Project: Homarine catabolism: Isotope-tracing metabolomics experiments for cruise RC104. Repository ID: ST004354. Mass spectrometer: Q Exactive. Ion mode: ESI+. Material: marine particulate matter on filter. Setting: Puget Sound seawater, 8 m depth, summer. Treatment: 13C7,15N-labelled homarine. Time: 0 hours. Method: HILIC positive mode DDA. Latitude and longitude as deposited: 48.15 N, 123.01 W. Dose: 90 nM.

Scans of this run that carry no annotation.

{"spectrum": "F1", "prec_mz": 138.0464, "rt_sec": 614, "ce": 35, "ions": [[138.0467, 100], [74.0324, 63], [65.0228, 58], [73.0291, 43], [66.0262, 39], [63.0270, 6], [92.0429, 4], [64.0303, 4], [76.0366, 3], [75.0333, 3], [56.0502, 3], [56.0219, 3]]}

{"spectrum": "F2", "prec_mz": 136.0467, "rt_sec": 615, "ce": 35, "ions": [[74.0324, 100], [73.0291, 92], [63.0270, 80], [64.0304, 50], [64.0265, 16], [55.0186, 3], [56.0220, 3]]}

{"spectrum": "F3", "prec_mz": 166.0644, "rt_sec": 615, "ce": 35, "ions": [[143.0302, 100], [100.0248, 86], [118.0351, 63], [102.0223, 36], [120.0327, 34], [161.0407, 33], [120.0144, 28], [138.0248, 15], [74.0244, 11], [82.0144, 8], [123.0404, 8], [141.0510, 7], [125.0380, 6], [75.0269, 4]]}

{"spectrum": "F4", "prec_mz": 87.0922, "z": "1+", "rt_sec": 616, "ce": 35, "ions": [[70.0659, 100], [87.0923, 33], [58.0658, 6], [53.0393, 4]]}

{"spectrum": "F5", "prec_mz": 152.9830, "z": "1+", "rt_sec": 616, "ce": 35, "ions": [[87.0378, 100], [125.9861, 100], [53.9809, 94]]}

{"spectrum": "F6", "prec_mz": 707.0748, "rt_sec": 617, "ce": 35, "ions": [[177.0435, 100], [336.0529, 90], [283.0496, 85], [88.0642, 31], [71.0377, 11], [230.0476, 6], [517.2958, 4]]}

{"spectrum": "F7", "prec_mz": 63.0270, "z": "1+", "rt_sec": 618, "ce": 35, "ions": [[63.0270, 100], [61.0114, 27], [59.9672, 2]]}

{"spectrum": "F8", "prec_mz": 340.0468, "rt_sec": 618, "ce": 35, "ions": [[179.0404, 100], [181.0374, 43], [177.0431, 38], [88.0641, 36], [244.1349, 18], [73.0349, 16], [90.0614, 15], [332.0466, 14], [304.8408, 14], [308.2179, 14], [309.8601, 14], [226.7993, 13], [131.9400, 13], [336.0880, 13], [143.0716, 12], [336.8229, 11]]}

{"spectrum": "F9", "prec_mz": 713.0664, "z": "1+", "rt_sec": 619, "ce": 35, "ions": [[338.0498, 100], [285.0466, 92], [179.0405, 89], [177.0434, 84], [340.0470, 66], [287.0438, 45], [88.0641, 42], [283.0496, 34], [336.0522, 29], [181.0376, 21], [71.0377, 18], [342.0424, 15], [90.0611, 14], [393.0504, 9], [220.8205, 8], [230.0466, 7], [391.0529, 6], [232.0439, 6], [73.0347, 6], [70.0385, 3], [100.9901, 3]]}

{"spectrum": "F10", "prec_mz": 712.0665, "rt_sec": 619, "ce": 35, "ions": [[177.0435, 100], [338.0501, 96], [285.0468, 85], [179.0406, 84], [88.0642, 54], [340.0474, 51], [283.0496, 48], [336.0530, 38], [287.0439, 30], [339.0467, 29], [71.0377, 24], [337.0513, 19], [178.0404, 17], [284.0464, 15], [391.0533, 15], [180.0377, 13], [181.0373, 12], [90.0611, 12], [392.0520, 11], [286.0435, 10], [446.0529, 10], [393.0492, 10], [342.0443, 9], [301.9876, 7], [99.9391, 7], [271.2380, 6], [244.9734, 6], [286.9948, 6]]}

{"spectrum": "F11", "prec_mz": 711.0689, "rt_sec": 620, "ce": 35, "ions": [[177.0434, 100], [338.0498, 93], [285.0466, 83], [179.0405, 64], [283.0494, 47], [336.0527, 42], [340.0472, 32], [88.0641, 29], [287.0436, 19], [71.0377, 16], [391.0533, 11], [90.0611, 6], [393.0502, 5], [232.0442, 5], [181.0369, 5], [230.0469, 4], [105.0905, 4], [73.0347, 3], [566.1935, 3], [389.0562, 3], [517.4118, 3]]}

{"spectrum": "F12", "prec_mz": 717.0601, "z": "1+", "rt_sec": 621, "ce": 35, "ions": [[179.0406, 100], [340.0471, 77], [287.0436, 70], [342.0443, 61], [181.0376, 57], [285.0467, 47], [177.0434, 46], [289.0406, 40], [88.0641, 32], [338.0498, 24], [90.0613, 21], [344.0410, 14], [71.0378, 12], [73.0348, 8], [183.0348, 8], [283.0500, 5], [291.0382, 5], [232.0436, 5], [395.0479, 4], [397.0456, 4], [409.9794, 3], [248.1966, 3], [378.7940, 3]]}

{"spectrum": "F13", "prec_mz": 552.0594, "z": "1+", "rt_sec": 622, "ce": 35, "ions": [[177.0434, 100], [179.0405, 89], [338.0494, 60], [88.0642, 56], [340.0475, 34], [283.0506, 26], [285.0455, 25], [181.0372, 24], [336.0529, 21], [71.0377, 21], [90.0612, 19], [73.0347, 15], [528.1219, 13], [78.0597, 12], [272.9774, 12], [337.7571, 12], [337.7307, 11]]}

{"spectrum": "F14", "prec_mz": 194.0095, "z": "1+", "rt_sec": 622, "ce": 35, "ions": [[72.0815, 100], [135.0441, 89], [123.0113, 35], [58.0659, 24], [71.0736, 14], [147.0802, 10], [123.0070, 5], [80.0617, 5]]}

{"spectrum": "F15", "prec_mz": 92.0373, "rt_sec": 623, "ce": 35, "ions": [[52.0190, 100], [65.0268, 20], [92.0374, 12], [66.0220, 10], [65.9593, 9], [75.9008, 8]]}

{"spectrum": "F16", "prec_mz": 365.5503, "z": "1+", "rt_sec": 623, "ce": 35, "ions": [[193.1331, 100], [226.8275, 98], [275.2007, 86], [239.0125, 77], [177.0429, 77], [62.0453, 73], [50.0534, 68], [68.0524, 64], [63.9234, 58]]}

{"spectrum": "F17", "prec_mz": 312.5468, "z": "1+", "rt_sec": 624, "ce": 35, "ions": [[91.0547, 100], [88.0640, 72], [149.0234, 44], [293.7876, 40], [179.0398, 40], [307.1778, 39], [99.8735, 39], [199.2541, 37], [82.9220, 37], [58.0138, 36], [58.9993, 35], [148.0984, 35], [136.1151, 34]]}

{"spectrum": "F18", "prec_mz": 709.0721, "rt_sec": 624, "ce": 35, "ions": [[177.0435, 100], [336.0529, 65], [283.0497, 59], [338.0499, 54], [285.0466, 40], [88.0641, 32], [179.0404, 28], [71.0378, 12], [230.0469, 7], [391.0530, 5], [389.0567, 3], [105.0904, 3], [220.7526, 3]]}

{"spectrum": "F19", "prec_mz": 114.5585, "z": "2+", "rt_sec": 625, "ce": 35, "ions": [[72.0815, 100], [98.0605, 16], [96.0812, 16], [98.0968, 14], [69.0705, 14], [79.0548, 12], [85.0765, 11], [55.0550, 10], [70.0658, 8], [59.0611, 8], [68.9189, 7], [72.2831, 6], [136.4252, 6], [148.2126, 6], [210.8744, 6], [105.0704, 6], [75.0022, 6], [60.0907, 5], [50.7492, 5], [52.4457, 5]]}

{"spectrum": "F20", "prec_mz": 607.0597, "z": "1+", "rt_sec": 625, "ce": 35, "ions": [[179.0405, 100], [340.0469, 71], [177.0435, 67], [285.0467, 60], [338.0500, 59], [88.0641, 58], [287.0436, 44], [181.0374, 26], [90.0611, 24], [216.7504, 23], [71.0377, 20], [342.0444, 18], [283.0496, 18], [336.0530, 10], [73.0347, 10], [301.9946, 9], [566.2096, 8], [289.0410, 7], [301.9774, 7], [380.0596, 5], [133.8345, 5], [267.0827, 5], [182.1740, 5], [126.8688, 5], [193.8098, 5], [69.9994, 4], [304.8287, 4]]}

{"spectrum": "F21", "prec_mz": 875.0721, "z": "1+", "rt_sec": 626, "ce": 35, "ions": [[338.0497, 100], [340.0471, 99], [179.0405, 70], [285.0465, 69], [177.0432, 54], [287.0440, 51], [393.0516, 49], [446.0534, 49], [448.0506, 43], [336.0523, 38], [181.0375, 35], [392.0496, 35], [283.0500, 29], [341.0450, 28], [391.0517, 27], [339.0491, 27], [395.0468, 25], [342.0432, 24], [555.0545, 21], [88.0641, 19], [394.0519, 16], [447.0535, 16], [152.1363, 15], [521.1041, 14], [313.8308, 12], [778.2827, 12], [182.9924, 11], [69.1000, 10]]}

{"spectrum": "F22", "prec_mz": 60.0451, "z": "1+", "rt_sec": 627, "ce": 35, "ions": [[60.0644, 100], [60.0451, 71], [60.0581, 34]]}

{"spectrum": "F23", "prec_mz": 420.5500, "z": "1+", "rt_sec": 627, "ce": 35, "ions": [[171.1380, 100], [179.0404, 51], [181.0374, 30], [340.0468, 27], [369.9818, 24], [74.0004, 23], [338.0514, 22], [72.9283, 21], [267.7931, 20]]}

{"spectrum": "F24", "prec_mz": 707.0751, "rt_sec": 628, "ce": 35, "ions": [[336.0528, 100], [177.0434, 98], [283.0496, 92], [88.0641, 30], [71.0377, 12], [230.0465, 8], [105.0903, 3]]}

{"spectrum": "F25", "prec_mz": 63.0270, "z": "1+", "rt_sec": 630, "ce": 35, "ions": [[63.0270, 100], [61.0114, 29], [59.9672, 2]]}

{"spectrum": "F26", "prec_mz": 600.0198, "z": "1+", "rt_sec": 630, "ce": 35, "ions": [[301.9953, 100], [301.9744, 40], [566.3640, 24], [73.0120, 21], [113.0461, 20], [207.7547, 19], [248.1684, 19], [181.1590, 19], [62.0381, 19], [134.0707, 19], [72.9603, 18], [73.0100, 18], [121.8792, 18], [131.8435, 17]]}

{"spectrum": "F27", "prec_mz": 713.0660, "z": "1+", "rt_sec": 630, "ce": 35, "ions": [[179.0404, 100], [177.0435, 90], [338.0498, 77], [285.0468, 71], [340.0472, 64], [287.0435, 45], [88.0641, 37], [336.0525, 26], [283.0493, 22], [181.0374, 18], [342.0432, 13], [71.0377, 13], [90.0611, 12], [301.9844, 9], [232.0439, 8], [393.0510, 7], [289.0405, 6], [391.0509, 6], [339.0488, 5], [234.0409, 5], [230.0464, 4], [73.0344, 4], [394.6722, 3], [446.0534, 3]]}

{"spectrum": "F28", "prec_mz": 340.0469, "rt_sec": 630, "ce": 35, "ions": [[179.0405, 100], [177.0434, 36], [88.0641, 35], [181.0374, 25], [244.1352, 16], [90.0611, 16], [71.0377, 14], [133.8981, 9], [201.2179, 9], [237.9680, 9], [173.0981, 8], [226.8934, 8], [216.0535, 8], [206.9714, 8], [79.1149, 8]]}

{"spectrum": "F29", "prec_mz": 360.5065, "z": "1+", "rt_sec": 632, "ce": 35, "ions": [[127.0390, 100], [101.0270, 98], [276.2113, 91], [66.9699, 91], [319.0676, 84], [175.1979, 83], [98.1355, 75]]}

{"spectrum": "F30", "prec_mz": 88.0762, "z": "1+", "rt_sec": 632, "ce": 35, "ions": [[88.0762, 100], [70.0658, 70], [71.0499, 4], [63.9012, 3]]}

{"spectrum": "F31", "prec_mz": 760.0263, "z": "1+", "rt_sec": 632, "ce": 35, "ions": [[236.9862, 100], [332.0077, 88], [57.0766, 82], [183.9830, 81], [234.9897, 71], [333.0064, 70], [259.0763, 70], [367.9455, 69], [311.1465, 67], [175.2283, 61], [128.9356, 61], [61.9052, 57], [61.9174, 49]]}

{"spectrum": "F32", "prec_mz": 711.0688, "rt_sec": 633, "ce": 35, "ions": [[177.0435, 100], [338.0501, 80], [179.0406, 66], [285.0467, 65], [283.0499, 51], [336.0529, 42], [88.0642, 42], [340.0472, 27], [301.9827, 17], [71.0377, 15], [287.0437, 14], [90.0611, 9], [391.0533, 8], [230.0472, 6], [393.0505, 6], [444.0576, 5], [336.0313, 5], [232.0437, 5], [73.0349, 4], [181.0375, 4], [389.0544, 3]]}

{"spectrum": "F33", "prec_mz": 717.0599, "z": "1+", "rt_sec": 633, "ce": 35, "ions": [[179.0405, 100], [340.0471, 83], [287.0438, 71], [342.0442, 66], [181.0375, 58], [285.0468, 47], [88.0642, 39], [289.0410, 37], [177.0435, 37], [338.0500, 35], [90.0612, 25], [344.0410, 21], [71.0378, 15], [234.0413, 8], [73.0348, 7], [183.0346, 6], [232.0436, 6], [283.0500, 6], [301.9863, 5], [291.0379, 5], [395.0479, 5], [271.2329, 4], [105.0905, 4], [350.7871, 4], [220.7494, 3], [322.8593, 3], [378.8298, 3], [340.3055, 3]]}

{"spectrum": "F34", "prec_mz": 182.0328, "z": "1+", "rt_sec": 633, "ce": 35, "ions": [[136.0011, 100], [117.9907, 67], [159.0171, 21], [141.0065, 12], [58.9541, 8], [99.9804, 7], [122.0602, 4]]}

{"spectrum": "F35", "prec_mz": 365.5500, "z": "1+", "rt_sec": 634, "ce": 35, "ions": [[301.9945, 100], [179.0407, 87], [193.1331, 86], [157.1445, 72], [336.4141, 67], [73.0007, 65], [76.0835, 62], [281.9409, 61], [326.9916, 61], [209.1550, 57], [343.9196, 52]]}

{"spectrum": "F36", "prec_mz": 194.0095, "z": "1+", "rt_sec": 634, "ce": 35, "ions": [[72.0815, 100], [135.0442, 84], [123.0113, 32], [58.0659, 16], [147.0800, 11], [91.9689, 7], [143.0389, 6], [158.8660, 6]]}

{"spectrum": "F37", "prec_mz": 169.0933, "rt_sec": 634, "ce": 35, "ions": [[124.0064, 100], [104.0742, 20], [122.0845, 16], [74.9315, 13], [151.9787, 11], [105.9962, 10], [151.0828, 8], [169.0932, 8], [133.9681, 7]]}

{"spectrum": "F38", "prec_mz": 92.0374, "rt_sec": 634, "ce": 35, "ions": [[52.0190, 100], [65.0266, 17], [66.0219, 9], [92.0372, 6]]}

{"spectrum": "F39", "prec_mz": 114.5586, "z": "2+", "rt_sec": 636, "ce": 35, "ions": [[72.0815, 100], [98.0968, 25], [220.4948, 18], [79.0548, 17], [98.0603, 14], [69.0706, 13], [96.0812, 12], [70.0658, 10], [86.0606, 9], [55.0549, 8], [203.6757, 8], [61.3634, 7], [70.4778, 6], [59.0612, 6], [129.8370, 6], [72.2144, 6], [78.1723, 6], [203.7894, 6], [71.2251, 6], [225.3179, 6], [68.5143, 6], [103.6156, 6], [63.2045, 6], [218.5797, 6], [66.3230, 6], [88.5306, 5], [66.3345, 5], [66.4371, 5]]}

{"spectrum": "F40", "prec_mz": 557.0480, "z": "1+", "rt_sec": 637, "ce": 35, "ions": [[342.0425, 100], [55.9035, 91], [226.8564, 86], [209.1115, 85], [410.3767, 85], [311.3294, 82]]}

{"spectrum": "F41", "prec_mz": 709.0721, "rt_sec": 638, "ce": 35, "ions": [[177.0435, 100], [283.0498, 62], [336.0529, 61], [338.0500, 56], [285.0467, 43], [88.0641, 34], [179.0406, 28], [71.0377, 13], [391.0531, 6], [230.0465, 6], [389.0560, 3], [232.0437, 3], [105.0905, 3]]}

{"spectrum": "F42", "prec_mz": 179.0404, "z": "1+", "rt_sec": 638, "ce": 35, "ions": [[117.0549, 100], [57.0342, 32], [133.0220, 30], [115.0115, 23], [90.9196, 21], [59.9807, 21], [179.0370, 21], [61.9802, 20]]}

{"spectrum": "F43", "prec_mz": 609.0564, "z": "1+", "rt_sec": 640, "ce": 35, "ions": [[179.0404, 100], [287.0437, 83], [340.0471, 68], [181.0375, 64], [342.0449, 52], [285.0468, 43], [88.0642, 40], [177.0433, 39], [338.0497, 35], [90.0610, 31], [219.0477, 28], [289.0403, 26], [71.0376, 21], [219.0348, 13], [73.0346, 12], [103.9111, 12], [105.0901, 10], [343.8202, 10], [476.2831, 10], [245.7952, 9], [143.8233, 8], [424.8193, 8], [550.7047, 8], [151.8432, 8]]}

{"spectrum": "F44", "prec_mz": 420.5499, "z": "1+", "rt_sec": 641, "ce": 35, "ions": [[217.1816, 100], [301.9815, 41], [171.1375, 41], [179.0404, 27], [340.0479, 26], [287.0441, 23], [78.9641, 21], [170.0117, 20], [368.8073, 19], [272.9192, 18], [140.0203, 17], [57.0300, 17]]}

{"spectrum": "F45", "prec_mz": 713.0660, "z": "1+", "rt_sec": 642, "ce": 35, "ions": [[179.0405, 100], [177.0435, 85], [338.0499, 82], [285.0467, 76], [340.0473, 72], [287.0438, 45], [88.0641, 42], [283.0495, 34], [181.0376, 23], [336.0530, 20], [71.0377, 14], [342.0442, 13], [90.0611, 11], [232.0439, 10], [301.9865, 9], [393.0505, 7], [391.0528, 7], [446.0517, 5], [230.0460, 4], [105.0905, 4], [339.0493, 4], [444.0546, 4], [73.0349, 4], [67.0913, 3], [566.4741, 3]]}

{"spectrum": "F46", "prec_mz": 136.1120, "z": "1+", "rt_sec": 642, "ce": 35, "ions": [[136.1122, 100], [121.0888, 2]]}

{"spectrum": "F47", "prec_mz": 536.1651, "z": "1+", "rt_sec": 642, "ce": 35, "ions": [[299.0608, 100], [167.0551, 32], [91.0578, 28], [519.2343, 20], [79.0048, 19], [455.3416, 19], [61.0015, 19], [164.8161, 18], [474.8885, 18], [60.0572, 17], [486.2109, 17], [105.0740, 17], [151.1352, 17], [142.0599, 16]]}

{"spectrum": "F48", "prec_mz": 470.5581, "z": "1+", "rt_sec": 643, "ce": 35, "ions": [[301.9873, 100], [78.9764, 75], [193.0151, 74], [255.1862, 73], [383.1746, 71], [198.1803, 71], [216.9955, 67], [126.9773, 67], [78.8897, 66]]}

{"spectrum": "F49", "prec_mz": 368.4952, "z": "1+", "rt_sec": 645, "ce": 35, "ions": [[301.9789, 100], [301.9955, 92], [104.1072, 62], [286.7910, 56], [238.9719, 55], [170.0403, 52], [181.1427, 51], [133.9968, 50], [265.9351, 48], [95.9416, 47], [82.0632, 41], [121.9038, 41]]}

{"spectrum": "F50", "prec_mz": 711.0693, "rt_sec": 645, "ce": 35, "ions": [[177.0435, 100], [338.0498, 90], [285.0467, 64], [179.0404, 63], [283.0497, 50], [88.0641, 40], [336.0528, 35], [340.0467, 31], [287.0434, 19], [71.0377, 17], [301.9871, 16], [90.0610, 8], [230.0468, 8], [181.0373, 7], [391.0532, 7], [232.0434, 5], [105.0903, 4], [393.0511, 4], [444.0564, 3], [389.0557, 3]]}

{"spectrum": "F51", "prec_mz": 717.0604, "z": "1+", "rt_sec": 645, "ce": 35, "ions": [[179.0405, 100], [340.0471, 75], [287.0437, 72], [181.0375, 60], [342.0443, 60], [285.0467, 47], [177.0435, 41], [289.0406, 37], [88.0641, 33], [338.0495, 31], [90.0611, 29], [71.0377, 19], [344.0414, 15], [73.0347, 11], [283.0497, 8], [183.0342, 7], [393.0501, 5], [291.0376, 5], [448.0492, 5], [232.0436, 4], [234.0408, 4], [105.0903, 3], [97.1236, 3], [182.8061, 3]]}
